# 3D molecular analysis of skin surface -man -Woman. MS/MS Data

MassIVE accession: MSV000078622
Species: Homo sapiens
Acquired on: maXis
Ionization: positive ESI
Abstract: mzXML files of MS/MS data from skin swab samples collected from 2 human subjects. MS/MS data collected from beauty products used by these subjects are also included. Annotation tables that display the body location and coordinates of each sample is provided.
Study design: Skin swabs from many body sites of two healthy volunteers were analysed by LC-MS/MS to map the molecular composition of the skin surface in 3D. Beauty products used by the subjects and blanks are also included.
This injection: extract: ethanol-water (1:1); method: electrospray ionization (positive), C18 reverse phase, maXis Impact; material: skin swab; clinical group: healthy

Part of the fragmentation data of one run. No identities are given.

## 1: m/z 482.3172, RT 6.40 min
482.316 (100), 479.741 (18), 478.469 (17), 476.495 (19), 476.247 (21), 471.288 (25), 442.731 (27), 441.158 (20), 431.708 (17), 430.175 (23), 420.220 (26), 402.378 (17), 401.951 (16), 376.743 (16), 369.233 (18), 369.154 (18), 359.807 (21), 297.137 (22), 285.985 (18), 285.265 (18), 285.205 (18), 284.266 (18), 283.265 (95), 269.170 (19), 268.266 (19), 243.164 (17), 228.960 (23), 226.153 (22), 225.159 (19), 219.123 (24), 200.062 (23), 175.114 (20), 166.089 (16), 163.980 (20), 158.096 (23), 102.068 (23)

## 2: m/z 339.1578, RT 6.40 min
339.156 (100), 337.208 (16), 337.162 (17), 337.115 (25), 324.232 (14), 302.101 (26), 301.141 (64), 296.774 (8), 279.137 (8), 254.116 (18), 249.112 (19), 231.061 (17), 228.031 (12), 225.179 (12), 222.030 (8), 177.877 (22), 164.103 (23), 160.208 (13), 153.084 (15), 145.011 (15), 142.944 (19)

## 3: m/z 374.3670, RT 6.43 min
372.354 (100), 372.284 (22), 372.157 (26), 371.252 (25), 366.189 (19), 362.163 (25), 357.373 (49), 356.357 (24), 356.286 (45), 355.284 (65), 338.692 (17), 338.339 (16), 337.309 (17), 336.261 (17), 333.153 (32), 323.169 (31), 319.289 (19), 312.220 (26), 305.174 (27), 300.206 (27), 283.779 (24), 283.265 (57), 282.242 (16), 281.242 (37), 281.076 (19), 264.264 (27), 263.257 (32), 245.910 (19), 244.162 (23), 195.136 (18), 156.143 (21), 155.143 (23), 132.950 (27), 125.092 (23), 119.078 (25), 116.066 (19)

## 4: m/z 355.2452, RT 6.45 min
355.245 (100), 353.399 (2), 353.352 (27), 353.298 (14), 353.265 (7), 352.987 (6), 342.685 (6), 339.087 (2), 336.881 (5), 335.189 (5), 314.297 (8), 313.296 (15), 311.998 (6), 310.337 (7), 309.300 (7), 309.265 (6), 309.139 (4), 296.277 (7), 295.267 (6), 293.175 (6), 278.254 (6), 277.145 (11), 264.269 (8), 262.986 (9), 227.058 (8), 153.141 (8), 144.083 (9), 143.120 (7), 135.918 (6), 135.091 (7), 111.086 (5), 111.061 (8)

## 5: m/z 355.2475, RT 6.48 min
353.352 (98), 353.296 (100), 353.211 (41), 353.156 (33), 353.104 (33), 341.018 (19), 335.345 (29), 335.294 (32), 334.304 (13), 332.338 (32), 331.301 (24), 324.331 (33), 317.190 (11), 313.166 (28), 309.321 (28), 309.265 (43), 299.726 (37), 284.761 (59), 281.266 (17), 277.222 (33), 263.231 (34), 257.717 (17), 248.027 (21), 245.152 (42), 223.164 (23), 213.942 (31), 212.178 (41), 201.987 (42), 197.238 (28), 196.146 (54), 184.072 (31), 181.918 (24), 178.857 (37), 155.140 (44), 151.070 (19), 125.098 (40)

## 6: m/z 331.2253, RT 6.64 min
331.223 (100), 329.366 (10), 329.196 (13), 328.979 (3), 327.260 (5), 272.165 (11), 265.110 (16), 251.010 (16), 236.970 (16), 217.190 (10), 205.010 (15), 189.103 (14), 132.096 (17), 122.919 (15)

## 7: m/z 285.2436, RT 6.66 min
285.244 (100), 283.269 (28), 283.246 (26), 283.150 (47), 281.033 (29), 265.266 (31), 265.208 (43), 258.174 (48), 247.288 (50), 247.232 (33), 240.118 (44), 229.216 (42), 213.148 (20), 207.202 (28), 195.097 (32), 173.147 (42), 165.165 (38), 163.151 (34), 162.942 (42), 149.100 (5), 145.103 (46), 143.103 (34), 97.071 (38)

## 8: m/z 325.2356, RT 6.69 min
323.341 (100), 323.244 (66), 285.121 (53), 277.153 (89), 246.909 (77), 243.786 (47), 202.949 (53), 199.112 (83), 122.091 (41), 119.952 (79), 116.003 (23)

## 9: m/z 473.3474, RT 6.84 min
471.087 (43), 471.018 (48), 470.935 (40), 458.356 (37), 458.211 (35), 430.055 (35), 419.781 (45), 415.122 (37), 413.081 (56), 412.956 (71), 394.118 (58), 385.065 (100), 385.030 (45), 384.070 (39), 383.054 (45), 381.143 (43), 379.203 (42), 357.108 (48), 344.341 (71), 341.114 (45), 282.990 (43), 246.823 (57), 216.988 (48), 197.070 (39), 192.043 (47), 175.077 (47), 174.933 (60), 173.085 (48), 171.054 (40), 155.054 (51), 149.053 (49), 148.051 (46), 144.033 (61), 140.865 (41), 137.065 (54), 119.055 (69)

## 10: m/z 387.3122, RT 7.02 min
385.290 (23), 385.251 (17), 385.183 (20), 384.751 (15), 369.318 (24), 351.345 (18), 351.236 (24), 349.311 (15), 345.204 (25), 334.176 (25), 313.270 (26), 294.286 (26), 287.141 (22), 285.776 (23), 283.255 (20), 276.209 (20), 271.172 (17), 263.189 (32), 263.015 (19), 258.797 (33), 240.247 (42), 239.238 (100), 231.146 (25), 221.224 (23), 213.075 (19), 213.008 (23), 208.004 (16), 199.131 (26), 137.131 (19), 131.065 (19), 125.134 (25), 124.078 (24), 123.114 (16), 121.097 (20), 109.100 (22), 95.085 (21)

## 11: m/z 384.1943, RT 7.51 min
384.191 (100), 382.197 (3), 368.375 (5), 366.263 (6), 365.338 (5), 365.300 (3), 364.722 (4), 345.212 (5), 338.885 (4), 338.354 (2), 318.662 (5), 315.013 (5), 307.287 (4), 299.126 (2), 291.269 (3), 287.194 (2), 272.064 (10), 261.731 (3), 253.750 (3), 248.286 (2), 247.149 (2), 240.036 (4), 193.883 (4), 178.913 (4), 174.017 (2), 108.090 (3), 105.029 (4), 98.976 (4)

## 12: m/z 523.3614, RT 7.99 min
523.361 (100), 521.342 (25), 520.405 (2), 519.353 (2), 514.732 (2), 512.540 (3), 509.414 (2), 508.413 (2), 503.395 (3), 490.772 (2), 482.313 (2), 476.278 (2), 474.577 (2), 474.153 (2), 465.671 (2), 458.403 (2), 451.172 (2), 448.989 (2), 400.341 (3), 381.285 (3), 355.370 (2), 348.995 (2), 327.765 (2), 327.257 (3), 315.332 (2), 311.299 (2), 221.162 (2), 221.139 (2), 190.801 (3), 146.094 (3)

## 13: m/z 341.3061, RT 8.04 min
341.303 (100), 339.362 (6), 339.284 (11), 339.256 (5), 339.164 (3), 339.117 (6), 326.213 (5), 326.116 (5), 323.901 (1), 295.989 (4), 285.988 (3), 285.272 (6), 268.270 (6), 267.270 (4), 260.899 (6), 249.263 (4), 243.167 (5), 200.927 (7), 191.175 (7), 163.069 (6), 153.129 (6), 132.829 (6)

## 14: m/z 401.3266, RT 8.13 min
401.321 (21), 399.315 (47), 399.227 (24), 399.171 (29), 383.328 (28), 382.405 (24), 361.205 (27), 356.286 (35), 344.068 (18), 340.078 (33), 313.205 (14), 270.867 (21), 256.275 (21), 255.265 (54), 233.071 (29), 213.214 (21), 198.221 (27), 197.227 (96), 188.152 (27), 187.093 (100), 184.902 (24), 183.101 (30), 153.910 (31), 151.106 (19), 142.159 (27), 138.115 (36), 129.049 (17), 127.149 (26), 120.841 (28), 113.128 (30), 111.048 (31)

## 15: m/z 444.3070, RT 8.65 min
444.305 (100), 441.789 (3), 441.706 (2), 441.346 (2), 441.288 (2), 433.314 (3), 428.818 (2), 425.360 (2), 415.266 (2), 413.989 (3), 412.294 (3), 401.343 (4), 383.265 (3), 318.702 (4), 315.173 (3), 309.195 (2), 307.179 (3), 287.191 (3), 281.293 (2), 264.942 (4), 257.241 (3), 243.115 (2), 232.278 (4), 205.888 (2)

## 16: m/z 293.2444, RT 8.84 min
293.247 (100), 282.710 (18), 231.043 (13), 226.037 (14), 167.939 (6), 162.141 (11), 161.137 (12), 160.131 (99), 158.959 (11), 156.945 (15), 143.015 (12), 142.124 (13), 127.092 (13), 116.068 (19), 113.132 (13), 102.089 (15), 88.066 (11)

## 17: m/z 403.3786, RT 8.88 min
403.379 (88), 401.489 (14), 385.060 (15), 342.236 (17), 341.343 (30), 337.247 (22), 328.335 (14), 315.329 (21), 313.314 (21), 297.307 (23), 284.275 (17), 284.252 (16), 270.963 (10), 265.983 (8), 265.961 (15), 254.291 (17), 253.305 (23), 197.229 (15), 171.142 (19), 152.106 (23), 151.095 (100), 133.082 (26), 129.989 (16), 127.887 (20), 108.072 (18)

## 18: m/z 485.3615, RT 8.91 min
485.360 (100), 483.425 (4), 483.345 (6), 483.260 (5), 483.210 (4), 483.048 (4), 482.279 (5), 482.130 (4), 481.982 (5), 447.267 (8), 442.050 (4), 441.297 (5), 441.264 (6), 424.188 (4), 419.125 (3), 381.342 (6), 371.180 (7), 359.027 (4), 344.822 (3), 344.035 (4), 317.088 (4), 313.005 (5), 244.016 (3), 225.822 (4), 155.106 (8)

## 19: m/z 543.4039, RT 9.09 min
543.399 (100), 541.366 (5), 540.833 (6), 539.372 (4), 538.028 (5), 535.860 (3), 513.299 (3), 509.393 (4), 496.175 (3), 489.328 (4), 487.318 (4), 474.943 (3), 458.937 (4), 430.284 (3), 429.872 (4), 411.089 (5), 410.395 (4), 408.732 (3), 406.951 (4), 365.097 (4), 329.357 (3), 320.207 (4), 315.224 (4), 315.001 (4), 291.284 (4), 271.989 (4), 270.985 (14), 223.799 (4), 221.130 (4), 217.021 (4), 177.957 (3), 135.005 (8), 83.025 (3)

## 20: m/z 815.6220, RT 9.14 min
815.629 (100), 813.598 (93), 813.520 (64), 812.492 (62), 812.081 (77), 806.977 (89), 802.635 (51), 801.536 (65), 796.557 (57), 765.067 (81), 707.645 (59), 686.492 (48), 655.297 (49), 583.413 (79), 538.359 (78), 464.389 (48), 455.320 (48), 427.053 (54), 362.883 (49), 359.027 (54), 315.297 (52), 309.987 (53), 265.961 (52), 183.991 (57), 144.162 (62), 143.952 (49), 135.001 (56)

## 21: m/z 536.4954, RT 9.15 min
534.488 (64), 534.432 (51), 534.382 (41), 534.327 (58), 534.014 (49), 533.421 (31), 533.370 (33), 529.883 (41), 525.271 (48), 500.257 (57), 493.147 (72), 485.759 (43), 461.712 (41), 457.403 (46), 449.188 (40), 442.900 (69), 433.953 (54), 424.065 (37), 422.906 (33), 401.944 (58), 400.919 (42), 399.446 (41), 398.905 (42), 397.099 (33), 369.368 (42), 359.038 (72), 343.113 (36), 335.900 (62), 314.877 (33), 283.055 (77), 282.262 (41), 265.951 (41), 255.279 (37), 201.145 (53), 165.022 (44), 134.998 (100)

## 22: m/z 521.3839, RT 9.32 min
521.380 (100), 519.406 (9), 519.280 (3), 518.482 (4), 517.921 (6), 515.500 (3), 510.659 (4), 508.480 (4), 505.451 (4), 500.501 (4), 499.278 (5), 494.739 (4), 491.566 (4), 452.902 (4), 428.691 (5), 389.159 (6), 387.112 (6), 387.030 (3), 347.046 (4), 316.001 (3), 315.013 (5), 314.988 (5), 270.987 (5), 247.015 (5), 245.149 (6), 218.069 (5), 135.093 (4), 135.002 (11), 127.150 (3)

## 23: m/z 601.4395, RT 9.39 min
601.439 (100), 599.414 (3), 598.726 (4), 598.408 (3), 597.918 (4), 584.807 (5), 575.106 (3), 573.075 (3), 539.019 (4), 531.289 (3), 510.321 (3), 488.886 (3), 481.949 (4), 474.950 (4), 467.937 (3), 411.366 (4), 411.216 (3), 400.460 (4), 397.352 (3), 370.148 (3), 355.013 (4), 354.020 (4), 315.000 (4), 301.831 (3), 276.891 (3), 247.009 (5), 226.953 (3), 184.883 (4), 149.024 (4), 134.996 (3), 128.949 (4)

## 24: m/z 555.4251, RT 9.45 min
555.418 (100), 553.872 (3), 553.433 (2), 553.361 (2), 553.273 (3), 552.814 (4), 552.379 (3), 551.902 (2), 551.855 (3), 545.241 (3), 544.178 (5), 526.894 (2), 523.906 (3), 518.513 (3), 510.415 (2), 509.414 (4), 489.401 (2), 484.233 (3), 468.367 (2), 452.355 (3), 451.377 (7), 449.169 (2), 404.676 (3), 401.245 (3), 395.315 (3), 393.430 (2), 364.811 (2), 359.022 (3), 325.696 (4), 309.976 (2), 270.971 (3), 218.915 (2), 170.964 (3), 155.140 (2), 119.019 (2), 88.942 (2)

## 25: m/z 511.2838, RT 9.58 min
511.279 (49), 509.433 (14), 509.234 (18), 508.341 (15), 508.269 (23), 500.345 (21), 497.158 (8), 483.826 (17), 476.330 (20), 470.316 (12), 469.333 (16), 469.319 (13), 469.308 (8), 424.974 (12), 404.789 (14), 378.786 (8), 369.723 (17), 330.983 (13), 327.203 (15), 317.098 (22), 316.121 (13), 314.998 (13), 311.822 (14), 310.993 (13), 291.117 (21), 226.956 (17), 160.941 (19), 144.930 (19), 142.938 (100), 137.043 (18), 130.966 (15), 129.986 (19), 128.884 (21), 105.107 (25), 79.946 (17)

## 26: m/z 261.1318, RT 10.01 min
261.131 (100), 241.137 (16), 209.013 (19)

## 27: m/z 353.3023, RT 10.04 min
353.302 (100), 351.288 (77), 351.140 (19), 311.275 (27), 286.787 (29), 242.198 (26), 226.190 (24), 218.181 (30), 217.071 (26), 216.977 (27), 216.918 (13), 187.054 (21), 160.130 (22), 135.003 (21)

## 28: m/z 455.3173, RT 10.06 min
455.316 (100), 453.262 (3), 453.165 (5), 452.517 (10), 452.386 (11), 451.358 (4), 413.259 (10), 409.322 (8), 401.213 (5), 399.195 (13), 388.841 (9), 386.995 (9), 370.953 (4), 363.930 (14), 362.909 (9), 313.198 (9), 311.176 (9), 272.163 (7), 255.161 (7), 112.019 (9)

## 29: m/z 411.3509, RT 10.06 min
409.255 (100), 409.205 (44), 403.661 (56), 343.072 (59), 327.354 (88), 301.144 (72), 258.823 (50), 217.100 (61), 132.987 (69), 128.881 (75)

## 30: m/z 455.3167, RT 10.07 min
455.313 (100), 453.209 (9), 452.365 (8), 452.191 (5), 451.381 (7), 450.348 (10), 401.218 (11), 386.882 (8), 314.210 (8), 313.200 (11), 311.183 (9), 270.982 (11), 269.115 (14), 255.177 (12), 255.149 (12), 216.912 (9), 138.998 (12)

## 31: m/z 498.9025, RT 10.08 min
497.373 (24), 497.365 (17), 496.281 (16), 495.988 (10), 438.700 (11), 430.919 (7), 409.258 (20), 362.928 (17), 359.951 (19), 329.096 (28), 295.969 (19), 294.933 (26), 289.896 (9), 226.950 (100), 225.131 (13), 199.092 (31)

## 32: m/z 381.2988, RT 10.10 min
381.299 (100), 379.368 (29), 379.229 (24), 378.318 (35), 313.181 (6), 260.260 (14), 226.957 (29), 107.966 (21), 87.031 (21)
